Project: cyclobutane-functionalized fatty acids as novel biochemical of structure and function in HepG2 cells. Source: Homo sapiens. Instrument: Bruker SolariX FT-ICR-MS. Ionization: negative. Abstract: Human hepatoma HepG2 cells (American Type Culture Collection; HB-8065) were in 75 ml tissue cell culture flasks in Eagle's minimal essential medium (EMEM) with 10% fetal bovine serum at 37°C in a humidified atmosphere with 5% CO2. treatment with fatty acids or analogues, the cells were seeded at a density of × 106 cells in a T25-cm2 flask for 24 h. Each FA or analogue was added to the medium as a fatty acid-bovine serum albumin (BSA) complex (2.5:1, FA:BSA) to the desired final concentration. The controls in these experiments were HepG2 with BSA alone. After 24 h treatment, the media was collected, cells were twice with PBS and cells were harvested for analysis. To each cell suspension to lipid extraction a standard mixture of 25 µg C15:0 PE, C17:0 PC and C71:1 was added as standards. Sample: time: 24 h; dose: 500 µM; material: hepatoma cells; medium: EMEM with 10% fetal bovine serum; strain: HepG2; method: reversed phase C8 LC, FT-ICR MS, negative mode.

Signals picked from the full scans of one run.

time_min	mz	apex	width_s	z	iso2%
11.07	449.144	2.1e5	19	-	-
11.56	449.144	2.7e5	8	-	-
12.64	448.168	3.0e5	16	1	-
12.65	431.178	9.5e5	12	1	-
12.65	499.164	6.7e5	13	-	-
12.65	421.150	3.6e5	14	-	-
12.74	500.167	1.7e5	17	-	-
13.84	388.151	1.5e5	24	-	-
13.99	265.146	5.4e5	11	-	-
14.40	911.530	1.4e5	21	-	-
14.41	867.507	3.3e5	12	1	-
14.41	823.483	2.7e5	13	-	-
14.49	779.460	3.6e5	12	1	-
14.55	735.436	4.6e5	13	1	-
14.55	691.412	3.6e5	12	1	-
14.59	647.387	2.6e5	12	-	-
15.02	279.161	2.6e5	17	-	-
15.08	441.247	1.7e5	13	-	-
15.10	485.272	1.8e5	10	-	-
15.10	397.222	1.6e5	21	-	-
15.35	311.166	3.8e5	13	-	-
15.71	323.187	1.7e5	13	-	-
15.92	367.212	2.0e5	14	-	-
15.95	293.177	2.5e5	8	-	-
15.99	411.237	2.7e5	12	-	-
16.04	455.262	3.0e5	11	1	-
16.07	499.287	2.1e5	11	-	-
16.25	806.570	7.6e5	16	1	17
16.26	833.587	1.4e5	21	-	-
16.28	500.270	2.5e5	10	-	-
16.29	325.181	5.6e5	9	1	-
16.29	219.174	3.1e5	8	-	-
16.35	299.199	2.7e5	13	-	-
16.35	832.584	2.5e5	18	-	-
16.35	671.067	1.6e5	13	-	-
17.18	339.197	2.9e5	9	-	-
17.58	452.272	5.5e5	13	1	-
17.67	321.208	1.4e5	11	-	-
17.80	653.288	1.7e5	8	-	-
18.00	478.287	8.0e5	13	1	-
18.10	599.308	1.5e5	13	-	-
19.16	804.555	1.5e5	25	-	-
19.27	541.325	2.4e5	22	-	-
19.34	540.321	8.1e5	24	-	-
19.45	480.302	6.1e5	13	1	-
19.58	566.336	4.6e5	27	-	-
19.70	506.317	2.0e5	5	-	-
19.81	255.231	7.7e5	12	-	-
19.84	511.465	3.0e5	8	1	-
19.87	256.235	1.7e5	13	-	-
20.14	281.247	3.6e5	12	-	-
20.15	827.082	1.7e5	18	-	-
20.15	804.554	1.6e5	85	-	-
20.20	465.298	2.7e5	10	-	-
20.21	466.301	1.5e5	8	-	-
20.37	808.576	2.4e5	67	-	-
20.40	832.584	3.5e5	79	-	-
20.63	806.570	1.3e6	179	-	-
20.72	807.573	7.1e5	116	-	-
20.78	671.067	1.8e5	5	-	-
21.15	283.262	5.5e5	6	-	-
21.20	283.262	6.8e5	3	-	-
21.32	283.262	1.3e6	5	1	-
21.33	283.262	1.5e6	8	1	-
21.33	567.525	6.7e5	11	1	-
21.33	1044.821	1.8e5	18	1	-
21.53	671.067	1.5e5	13	-	-
21.57	833.588	2.3e5	12	-	-
21.59	719.517	1.4e5	9	-	-
21.62	804.555	1.5e5	18	-	-
21.66	297.277	8.3e5	7	-	-
21.80	297.277	2.6e6	6	1	-
21.86	297.277	6.1e6	4	-	-
21.94	595.542	6.0e5	11	-	-
21.94	198.528	4.5e5	5	-	-
21.94	595.530	1.5e5	10	-	-
21.96	595.536	3.0e5	10	1	-
21.97	297.277	1.1e7	7	1	-
21.97	671.067	1.4e5	28	-	-
21.99	617.537	3.4e5	15	1	-
22.00	595.556	1.1e7	9	1	10
22.00	198.528	6.0e5	5	3	-
22.00	1058.836	3.8e5	17	1	36
22.00	596.570	3.4e5	9	-	-
22.02	297.278	1.2e7	6	1	2
22.02	297.789	1.6e5	12	2	-
22.02	148.642	1.6e5	8	-	-
22.08	865.477	3.0e5	12	-	-
22.12	729.160	1.6e5	15	-	-
22.14	866.481	2.9e5	9	-	-
22.26	804.554	1.7e5	43	-	-
22.26	825.525	1.4e5	31	-	-
22.33	297.277	5.1e5	8	-	-
22.39	807.573	5.6e5	35	1	-
22.41	719.517	3.7e5	33	-	-
22.41	791.466	1.4e5	10	-	-
22.45	745.532	3.3e5	24	1	-
22.47	720.521	2.1e5	18	-	-
22.48	824.522	2.6e5	38	-	-
22.50	832.584	2.8e5	37	-	-
22.57	843.494	4.2e5	6	1	-
22.65	722.480	1.5e5	13	-	-
22.98	855.478	1.5e5	13	1	-
23.13	845.511	1.6e5	5	-	-
23.14	819.496	9.8e5	11	1	15
23.21	804.176	1.7e5	10	-	-
23.23	803.175	2.0e5	12	-	-
23.32	956.531	2.3e5	8	1	-
23.33	749.498	3.2e5	42	-	-
23.35	881.492	5.2e5	10	1	-
23.35	722.480	1.6e5	46	-	-
23.38	776.515	1.9e5	52	-	-
23.39	774.509	1.1e6	47	-	-
23.42	748.495	6.8e5	45	-	-
23.45	832.584	1.7e5	33	-	-
23.47	907.506	7.9e5	9	1	28
23.47	746.487	1.6e5	12	-	-
23.50	807.573	3.4e5	68	-	-
23.51	745.484	4.1e5	9	-	-
23.51	831.480	2.3e5	12	-	-
23.54	775.513	5.4e5	44	-	-
23.56	806.570	6.4e5	99	-	-
23.62	798.517	2.4e5	9	-	-
23.66	857.494	3.6e6	10	1	12
23.66	797.513	4.8e5	9	-	-
23.66	285.851	2.2e5	10	3	-
23.68	734.459	1.8e5	10	-	-
23.71	821.512	1.9e5	13	-	-
23.75	883.508	8.0e6	10	1	16
23.75	294.524	4.9e5	10	3	-
23.77	671.067	1.7e5	30	-	-
23.77	1767.946	1.4e5	4	-	-
23.83	733.532	2.4e5	55	-	-
23.84	806.476	6.1e5	13	1	-
23.89	833.495	1.4e6	17	1	17
23.90	832.490	1.5e6	13	-	-
23.90	850.536	4.5e5	57	-	-
23.90	845.495	1.4e5	6	-	-
23.93	804.555	1.5e5	36	-	-
23.96	800.524	5.1e5	100	-	-
23.98	851.539	2.4e5	49	-	-
23.99	876.550	2.6e5	35	-	-
24.02	760.473	7.4e5	11	1	-
24.04	871.509	4.4e5	13	1	30
24.07	801.527	2.8e5	71	1	-
24.08	745.484	1.8e5	10	1	-
24.08	984.562	1.7e5	12	-	-
24.13	877.190	3.3e5	12	-	-
24.14	711.463	1.6e5	13	-	-
24.16	909.522	1.0e6	15	1	-
24.16	878.190	3.2e5	7	1	-
24.16	897.522	1.8e5	13	-	-
24.17	782.478	9.6e5	13	1	-
24.17	847.510	1.6e5	21	-	-
24.19	710.460	3.7e5	14	-	-
24.19	747.500	1.8e5	12	-	-
24.19	786.487	1.4e5	14	-	-
24.23	773.514	1.0e6	11	1	-
24.25	808.492	1.3e6	13	1	-
24.26	923.585	4.4e5	10	-	-
24.28	859.509	3.8e6	13	1	13
24.28	554.469	2.7e5	9	1	-
24.28	286.523	2.3e5	10	3	-
24.31	732.464	9.4e5	16	1	12
24.31	922.582	8.0e5	10	-	-
24.34	580.484	1.9e5	11	1	-
24.35	295.195	7.5e5	6	3	-
24.35	1622.964	1.8e5	9	1	-
24.35	799.528	1.4e5	13	-	-
24.37	736.474	2.1e6	13	1	12
24.40	886.490	2.7e5	13	-	-
24.41	758.479	8.8e5	20	1	14
24.43	1771.978	3.5e5	10	1	68
24.44	885.524	1.6e7	13	1	16
24.44	295.196	9.8e5	9	3	-
24.44	442.785	2.4e5	13	2	-
24.44	953.507	1.9e5	13	1	-
24.46	760.539	4.6e5	9	1	-
24.47	836.514	7.3e5	13	1	-
24.50	686.461	6.4e5	13	1	-
24.50	899.538	2.5e5	12	1	-
24.50	1747.982	1.8e5	6	1	-
24.52	906.588	3.3e5	8	1	-
24.52	827.081	1.4e5	61	-	-
24.53	861.548	2.9e5	16	-	-
24.56	861.525	4.1e6	13	1	18
24.56	287.195	2.6e5	13	3	-
24.58	747.530	1.5e5	9	-	-
24.61	785.496	4.4e5	17	-	-
24.61	713.479	4.0e5	19	-	-
24.65	784.493	7.2e5	34	-	-
24.65	696.283	4.0e5	10	-	-
24.65	744.545	2.3e5	9	1	-
24.67	712.476	1.0e6	14	-	-
24.68	873.525	8.8e5	10	1	15
24.71	747.500	1.2e6	11	1	12
24.71	837.514	1.4e5	9	-	-
24.73	911.537	7.3e5	10	1	-
24.74	828.544	2.2e5	69	-	-
24.74	563.331	2.1e5	9	-	-
